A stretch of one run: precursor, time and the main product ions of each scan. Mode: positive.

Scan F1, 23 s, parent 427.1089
m_z=159.028 | RelativeIntensity=999
m_z=136.062 | RelativeIntensity=504
m_z=291.070 | RelativeIntensity=276
m_z=292.074 | RelativeIntensity=26
m_z=177.034 | RelativeIntensity=16
m_z=263.092 | RelativeIntensity=16
m_z=328.682 | RelativeIntensity=14
m_z=206.760 | RelativeIntensity=12
m_z=128.057 | RelativeIntensity=12
m_z=409.043 | RelativeIntensity=12
m_z=235.902 | RelativeIntensity=11
m_z=70.065 | RelativeIntensity=10

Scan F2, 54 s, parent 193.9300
m_z=135.044 | RelativeIntensity=999
m_z=58.066 | RelativeIntensity=324
m_z=188.925 | RelativeIntensity=64
m_z=193.930 | RelativeIntensity=45
m_z=170.914 | RelativeIntensity=44
m_z=107.049 | RelativeIntensity=38
m_z=84.960 | RelativeIntensity=18

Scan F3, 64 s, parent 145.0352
m_z=122.019 | RelativeIntensity=999
m_z=84.960 | RelativeIntensity=119
m_z=97.008 | RelativeIntensity=65
m_z=121.966 | RelativeIntensity=58
m_z=104.009 | RelativeIntensity=34
m_z=145.035 | RelativeIntensity=26
m_z=116.997 | RelativeIntensity=14
m_z=78.997 | RelativeIntensity=11
m_z=60.987 | RelativeIntensity=11

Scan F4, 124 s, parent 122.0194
m_z=122.019 | RelativeIntensity=999
m_z=97.008 | RelativeIntensity=193
m_z=78.997 | RelativeIntensity=47
m_z=116.966 | RelativeIntensity=46
m_z=99.003 | RelativeIntensity=39
m_z=104.009 | RelativeIntensity=35
m_z=60.987 | RelativeIntensity=27
m_z=80.945 | RelativeIntensity=24
m_z=100.024 | RelativeIntensity=16
m_z=120.024 | RelativeIntensity=16
m_z=95.049 | RelativeIntensity=7
m_z=62.929 | RelativeIntensity=7
m_z=80.993 | RelativeIntensity=6
m_z=72.937 | RelativeIntensity=6
m_z=91.054 | RelativeIntensity=5
m_z=79.054 | RelativeIntensity=5

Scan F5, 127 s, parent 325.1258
m_z=325.126 | RelativeIntensity=999
m_z=70.065 | RelativeIntensity=124
m_z=86.097 | RelativeIntensity=59
m_z=56.939 | RelativeIntensity=53

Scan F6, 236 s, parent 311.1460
m_z=311.146 | RelativeIntensity=999
m_z=156.077 | RelativeIntensity=107
m_z=156.011 | RelativeIntensity=53
m_z=58.900 | RelativeIntensity=26
m_z=71.908 | RelativeIntensity=24

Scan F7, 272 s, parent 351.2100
m_z=351.214 | RelativeIntensity=999
m_z=259.205 | RelativeIntensity=121
m_z=95.086 | RelativeIntensity=114
m_z=81.070 | RelativeIntensity=111
m_z=133.101 | RelativeIntensity=109
m_z=71.086 | RelativeIntensity=96
m_z=90.977 | RelativeIntensity=88
m_z=147.116 | RelativeIntensity=87
m_z=109.101 | RelativeIntensity=74
m_z=121.101 | RelativeIntensity=69
m_z=135.116 | RelativeIntensity=67
m_z=79.055 | RelativeIntensity=61
m_z=277.213 | RelativeIntensity=61
m_z=65.006 | RelativeIntensity=59
m_z=151.112 | RelativeIntensity=58
m_z=135.079 | RelativeIntensity=55
m_z=93.070 | RelativeIntensity=49
m_z=67.055 | RelativeIntensity=47

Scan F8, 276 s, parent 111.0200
m_z=88.004 | RelativeIntensity=999
m_z=87.004 | RelativeIntensity=364
m_z=97.010 | RelativeIntensity=358
m_z=70.942 | RelativeIntensity=320
m_z=89.002 | RelativeIntensity=209
m_z=88.952 | RelativeIntensity=89
m_z=70.958 | RelativeIntensity=88
m_z=98.007 | RelativeIntensity=82
m_z=77.999 | RelativeIntensity=77
m_z=83.049 | RelativeIntensity=29
m_z=67.055 | RelativeIntensity=28
m_z=56.965 | RelativeIntensity=28
m_z=96.009 | RelativeIntensity=24
m_z=68.058 | RelativeIntensity=20
m_z=78.999 | RelativeIntensity=20
m_z=55.055 | RelativeIntensity=19
m_z=79.018 | RelativeIntensity=19
m_z=69.045 | RelativeIntensity=17
m_z=70.066 | RelativeIntensity=16
m_z=69.070 | RelativeIntensity=15
m_z=69.934 | RelativeIntensity=14
m_z=93.045 | RelativeIntensity=14

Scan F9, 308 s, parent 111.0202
m_z=88.004 | RelativeIntensity=999
m_z=87.004 | RelativeIntensity=639
m_z=97.010 | RelativeIntensity=372
m_z=70.942 | RelativeIntensity=353
m_z=89.002 | RelativeIntensity=260
m_z=77.999 | RelativeIntensity=156
m_z=88.952 | RelativeIntensity=117
m_z=98.007 | RelativeIntensity=88
m_z=78.999 | RelativeIntensity=42
m_z=96.009 | RelativeIntensity=40
m_z=55.055 | RelativeIntensity=33
m_z=68.058 | RelativeIntensity=31
m_z=67.055 | RelativeIntensity=29
m_z=70.065 | RelativeIntensity=28
m_z=72.938 | RelativeIntensity=23
m_z=69.934 | RelativeIntensity=23
m_z=56.965 | RelativeIntensity=16
m_z=69.070 | RelativeIntensity=12
m_z=93.070 | RelativeIntensity=12
m_z=55.018 | RelativeIntensity=12
m_z=90.948 | RelativeIntensity=12
m_z=83.060 | RelativeIntensity=11

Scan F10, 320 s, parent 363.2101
m_z=363.215 | RelativeIntensity=999
m_z=239.126 | RelativeIntensity=148
m_z=275.162 | RelativeIntensity=63
m_z=119.097 | RelativeIntensity=16
m_z=170.025 | RelativeIntensity=16
m_z=201.859 | RelativeIntensity=13
m_z=64.944 | RelativeIntensity=13
m_z=64.926 | RelativeIntensity=12

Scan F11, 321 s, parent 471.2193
m_z=229.075 | RelativeIntensity=999
m_z=269.106 | RelativeIntensity=460
m_z=285.100 | RelativeIntensity=343
m_z=351.185 | RelativeIntensity=341
m_z=247.084 | RelativeIntensity=291
m_z=369.195 | RelativeIntensity=285
m_z=255.091 | RelativeIntensity=149
m_z=213.080 | RelativeIntensity=85
m_z=211.065 | RelativeIntensity=76
m_z=251.095 | RelativeIntensity=73
m_z=267.091 | RelativeIntensity=47
m_z=338.835 | RelativeIntensity=44
m_z=326.679 | RelativeIntensity=40
m_z=270.109 | RelativeIntensity=40
m_z=426.192 | RelativeIntensity=39
m_z=171.143 | RelativeIntensity=39
m_z=113.983 | RelativeIntensity=38
m_z=163.869 | RelativeIntensity=38
m_z=296.758 | RelativeIntensity=37
m_z=191.990 | RelativeIntensity=36
m_z=71.090 | RelativeIntensity=35

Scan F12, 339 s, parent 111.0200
m_z=88.004 | RelativeIntensity=999
m_z=87.004 | RelativeIntensity=686
m_z=97.010 | RelativeIntensity=359
m_z=70.942 | RelativeIntensity=247
m_z=89.002 | RelativeIntensity=237
m_z=77.999 | RelativeIntensity=115
m_z=98.007 | RelativeIntensity=98
m_z=88.952 | RelativeIntensity=72
m_z=96.009 | RelativeIntensity=55
m_z=70.958 | RelativeIntensity=34
m_z=78.999 | RelativeIntensity=33
m_z=90.948 | RelativeIntensity=29
m_z=72.937 | RelativeIntensity=27
m_z=70.065 | RelativeIntensity=22
m_z=79.018 | RelativeIntensity=18
m_z=55.055 | RelativeIntensity=17
m_z=56.965 | RelativeIntensity=17
m_z=57.935 | RelativeIntensity=10
m_z=106.963 | RelativeIntensity=10

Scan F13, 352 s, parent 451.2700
m_z=451.266 | RelativeIntensity=999
m_z=183.006 | RelativeIntensity=246
m_z=184.073 | RelativeIntensity=86
m_z=96.098 | RelativeIntensity=70
m_z=117.099 | RelativeIntensity=63
m_z=185.972 | RelativeIntensity=61
m_z=126.152 | RelativeIntensity=58

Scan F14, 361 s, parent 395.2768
m_z=395.276 | RelativeIntensity=999
m_z=194.170 | RelativeIntensity=41
m_z=372.768 | RelativeIntensity=37
m_z=166.024 | RelativeIntensity=34
m_z=164.879 | RelativeIntensity=31

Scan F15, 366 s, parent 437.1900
m_z=437.194 | RelativeIntensity=999
m_z=184.074 | RelativeIntensity=226
m_z=394.391 | RelativeIntensity=59
m_z=288.347 | RelativeIntensity=56
m_z=79.042 | RelativeIntensity=53
m_z=74.991 | RelativeIntensity=51

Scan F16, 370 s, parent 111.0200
m_z=88.004 | RelativeIntensity=999
m_z=87.004 | RelativeIntensity=501
m_z=97.010 | RelativeIntensity=344
m_z=89.002 | RelativeIntensity=227
m_z=70.942 | RelativeIntensity=146
m_z=77.999 | RelativeIntensity=99
m_z=98.007 | RelativeIntensity=74
m_z=88.952 | RelativeIntensity=56
m_z=96.009 | RelativeIntensity=38
m_z=78.999 | RelativeIntensity=33
m_z=72.937 | RelativeIntensity=21
m_z=70.065 | RelativeIntensity=21
m_z=90.948 | RelativeIntensity=18
m_z=69.045 | RelativeIntensity=16
m_z=56.965 | RelativeIntensity=16
m_z=83.060 | RelativeIntensity=14
m_z=79.018 | RelativeIntensity=14
m_z=79.997 | RelativeIntensity=12

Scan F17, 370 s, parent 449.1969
m_z=449.198 | RelativeIntensity=999
m_z=172.952 | RelativeIntensity=599
m_z=154.941 | RelativeIntensity=587
m_z=210.968 | RelativeIntensity=439
m_z=228.979 | RelativeIntensity=348
m_z=136.931 | RelativeIntensity=342
m_z=184.073 | RelativeIntensity=179
m_z=190.963 | RelativeIntensity=158
m_z=431.185 | RelativeIntensity=142
m_z=192.958 | RelativeIntensity=71
m_z=246.988 | RelativeIntensity=49
m_z=313.205 | RelativeIntensity=48
m_z=210.058 | RelativeIntensity=47
m_z=106.890 | RelativeIntensity=40
m_z=79.036 | RelativeIntensity=39
m_z=189.049 | RelativeIntensity=36

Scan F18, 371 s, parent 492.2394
m_z=449.197 | RelativeIntensity=999
m_z=154.942 | RelativeIntensity=452
m_z=210.968 | RelativeIntensity=335
m_z=172.953 | RelativeIntensity=322
m_z=228.978 | RelativeIntensity=220
m_z=136.931 | RelativeIntensity=191
m_z=450.203 | RelativeIntensity=91
m_z=197.984 | RelativeIntensity=65
m_z=393.172 | RelativeIntensity=63
m_z=192.958 | RelativeIntensity=62
m_z=492.245 | RelativeIntensity=58
m_z=62.908 | RelativeIntensity=40
m_z=91.068 | RelativeIntensity=39
m_z=68.997 | RelativeIntensity=35

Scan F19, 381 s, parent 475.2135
m_z=475.214 | RelativeIntensity=999
m_z=154.942 | RelativeIntensity=342
m_z=172.952 | RelativeIntensity=330
m_z=210.968 | RelativeIntensity=312
m_z=457.203 | RelativeIntensity=247
m_z=136.931 | RelativeIntensity=215
m_z=321.210 | RelativeIntensity=171
m_z=228.979 | RelativeIntensity=167
m_z=339.222 | RelativeIntensity=134
m_z=433.205 | RelativeIntensity=122
m_z=192.957 | RelativeIntensity=83
m_z=190.962 | RelativeIntensity=41
m_z=167.872 | RelativeIntensity=38
m_z=142.826 | RelativeIntensity=36
m_z=85.872 | RelativeIntensity=35
m_z=403.798 | RelativeIntensity=34
m_z=191.107 | RelativeIntensity=34
m_z=209.839 | RelativeIntensity=33

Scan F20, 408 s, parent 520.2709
m_z=477.229 | RelativeIntensity=999
m_z=210.967 | RelativeIntensity=529
m_z=154.941 | RelativeIntensity=503
m_z=172.952 | RelativeIntensity=497
m_z=136.931 | RelativeIntensity=318
m_z=228.978 | RelativeIntensity=317
m_z=459.217 | RelativeIntensity=257
m_z=478.236 | RelativeIntensity=137
m_z=197.984 | RelativeIntensity=128
m_z=184.074 | RelativeIntensity=100
m_z=520.272 | RelativeIntensity=98
m_z=421.205 | RelativeIntensity=90
m_z=104.107 | RelativeIntensity=88
m_z=192.958 | RelativeIntensity=80
m_z=341.236 | RelativeIntensity=75
m_z=190.963 | RelativeIntensity=71
m_z=215.995 | RelativeIntensity=68
m_z=312.378 | RelativeIntensity=65
m_z=69.055 | RelativeIntensity=44

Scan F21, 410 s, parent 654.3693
m_z=184.073 | RelativeIntensity=999
m_z=146.982 | RelativeIntensity=459
m_z=86.097 | RelativeIntensity=315
m_z=471.309 | RelativeIntensity=98
m_z=185.077 | RelativeIntensity=43
m_z=104.107 | RelativeIntensity=41
m_z=381.966 | RelativeIntensity=27
m_z=81.070 | RelativeIntensity=27
m_z=110.888 | RelativeIntensity=26
m_z=274.329 | RelativeIntensity=26
m_z=623.025 | RelativeIntensity=25
m_z=311.946 | RelativeIntensity=25
m_z=242.136 | RelativeIntensity=24
m_z=204.925 | RelativeIntensity=23
m_z=51.905 | RelativeIntensity=20
m_z=71.073 | RelativeIntensity=20

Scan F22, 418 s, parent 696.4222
m_z=184.073 | RelativeIntensity=999
m_z=86.097 | RelativeIntensity=322
m_z=146.982 | RelativeIntensity=201
m_z=513.353 | RelativeIntensity=187
m_z=125.000 | RelativeIntensity=53
m_z=457.417 | RelativeIntensity=50
m_z=67.055 | RelativeIntensity=39

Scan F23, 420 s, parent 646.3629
m_z=184.073 | RelativeIntensity=999
m_z=86.096 | RelativeIntensity=222
m_z=146.982 | RelativeIntensity=124
m_z=463.304 | RelativeIntensity=61
m_z=125.000 | RelativeIntensity=50
m_z=104.107 | RelativeIntensity=46
m_z=587.298 | RelativeIntensity=24
m_z=605.203 | RelativeIntensity=15
m_z=577.069 | RelativeIntensity=13
m_z=280.131 | RelativeIntensity=12
m_z=325.292 | RelativeIntensity=12
m_z=225.900 | RelativeIntensity=12
m_z=89.060 | RelativeIntensity=12
m_z=259.738 | RelativeIntensity=11
m_z=150.809 | RelativeIntensity=11
m_z=83.978 | RelativeIntensity=11
m_z=163.187 | RelativeIntensity=10
m_z=136.971 | RelativeIntensity=10

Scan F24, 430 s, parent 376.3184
m_z=376.319 | RelativeIntensity=999
m_z=184.072 | RelativeIntensity=31
m_z=185.666 | RelativeIntensity=29
m_z=84.307 | RelativeIntensity=28
m_z=157.591 | RelativeIntensity=27
m_z=72.474 | RelativeIntensity=25
m_z=74.615 | RelativeIntensity=23

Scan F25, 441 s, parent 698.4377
m_z=184.073 | RelativeIntensity=999
m_z=86.097 | RelativeIntensity=245
m_z=146.982 | RelativeIntensity=192
m_z=515.367 | RelativeIntensity=133
m_z=125.000 | RelativeIntensity=40
m_z=427.968 | RelativeIntensity=36
m_z=598.420 | RelativeIntensity=36
m_z=218.151 | RelativeIntensity=31
m_z=197.154 | RelativeIntensity=30
m_z=80.968 | RelativeIntensity=24

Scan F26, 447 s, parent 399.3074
m_z=399.308 | RelativeIntensity=999
m_z=184.074 | RelativeIntensity=213
m_z=57.070 | RelativeIntensity=110
m_z=257.785 | RelativeIntensity=58
m_z=340.863 | RelativeIntensity=53
m_z=87.876 | RelativeIntensity=52
m_z=249.303 | RelativeIntensity=49
m_z=88.075 | RelativeIntensity=47
m_z=80.963 | RelativeIntensity=46
m_z=193.955 | RelativeIntensity=46

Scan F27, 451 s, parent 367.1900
m_z=303.146 | RelativeIntensity=999
m_z=189.005 | RelativeIntensity=532
m_z=321.156 | RelativeIntensity=520
m_z=173.011 | RelativeIntensity=518
m_z=174.990 | RelativeIntensity=518
m_z=158.995 | RelativeIntensity=355
m_z=116.972 | RelativeIntensity=297
m_z=177.006 | RelativeIntensity=275
m_z=116.985 | RelativeIntensity=221
m_z=181.052 | RelativeIntensity=204
m_z=285.136 | RelativeIntensity=203
m_z=131.000 | RelativeIntensity=200
m_z=170.994 | RelativeIntensity=174
m_z=191.021 | RelativeIntensity=166
m_z=203.021 | RelativeIntensity=120
m_z=187.026 | RelativeIntensity=94
m_z=185.010 | RelativeIntensity=83
m_z=304.149 | RelativeIntensity=76
m_z=145.016 | RelativeIntensity=71
m_z=155.036 | RelativeIntensity=62
m_z=199.026 | RelativeIntensity=61
m_z=326.163 | RelativeIntensity=60

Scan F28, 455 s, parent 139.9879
m_z=116.972 | RelativeIntensity=999
m_z=57.935 | RelativeIntensity=178
m_z=98.961 | RelativeIntensity=102
m_z=74.097 | RelativeIntensity=77
m_z=139.988 | RelativeIntensity=52
m_z=56.965 | RelativeIntensity=27
m_z=72.937 | RelativeIntensity=13
m_z=126.967 | RelativeIntensity=11
m_z=117.976 | RelativeIntensity=10

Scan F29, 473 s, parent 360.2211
m_z=319.194 | RelativeIntensity=999
m_z=337.205 | RelativeIntensity=667
m_z=320.198 | RelativeIntensity=105
m_z=338.208 | RelativeIntensity=90
m_z=337.243 | RelativeIntensity=31
m_z=135.971 | RelativeIntensity=19
m_z=360.221 | RelativeIntensity=19
m_z=96.089 | RelativeIntensity=19
m_z=81.070 | RelativeIntensity=19
m_z=119.874 | RelativeIntensity=19
m_z=108.089 | RelativeIntensity=18
m_z=191.796 | RelativeIntensity=17
m_z=107.086 | RelativeIntensity=17
m_z=155.183 | RelativeIntensity=16
m_z=90.043 | RelativeIntensity=16
m_z=175.988 | RelativeIntensity=16
m_z=50.922 | RelativeIntensity=14

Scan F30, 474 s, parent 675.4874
m_z=319.194 | RelativeIntensity=999
m_z=337.205 | RelativeIntensity=769
m_z=339.221 | RelativeIntensity=612
m_z=321.210 | RelativeIntensity=464
m_z=184.073 | RelativeIntensity=228
m_z=395.247 | RelativeIntensity=88
m_z=320.198 | RelativeIntensity=76
m_z=338.208 | RelativeIntensity=71
m_z=675.492 | RelativeIntensity=65
m_z=478.734 | RelativeIntensity=63
m_z=296.190 | RelativeIntensity=56
m_z=511.329 | RelativeIntensity=56
m_z=123.045 | RelativeIntensity=50
m_z=120.942 | RelativeIntensity=49
m_z=105.877 | RelativeIntensity=46
m_z=60.046 | RelativeIntensity=43
m_z=72.081 | RelativeIntensity=42
m_z=57.089 | RelativeIntensity=41
m_z=52.934 | RelativeIntensity=38

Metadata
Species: Mus musculus
Acquired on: Q Exactive
Preparation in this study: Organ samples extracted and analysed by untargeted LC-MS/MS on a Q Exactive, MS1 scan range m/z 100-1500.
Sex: female
Material: heart
Project: ABX 3D Mouse Plates 22-28
Tags: 3DMouse
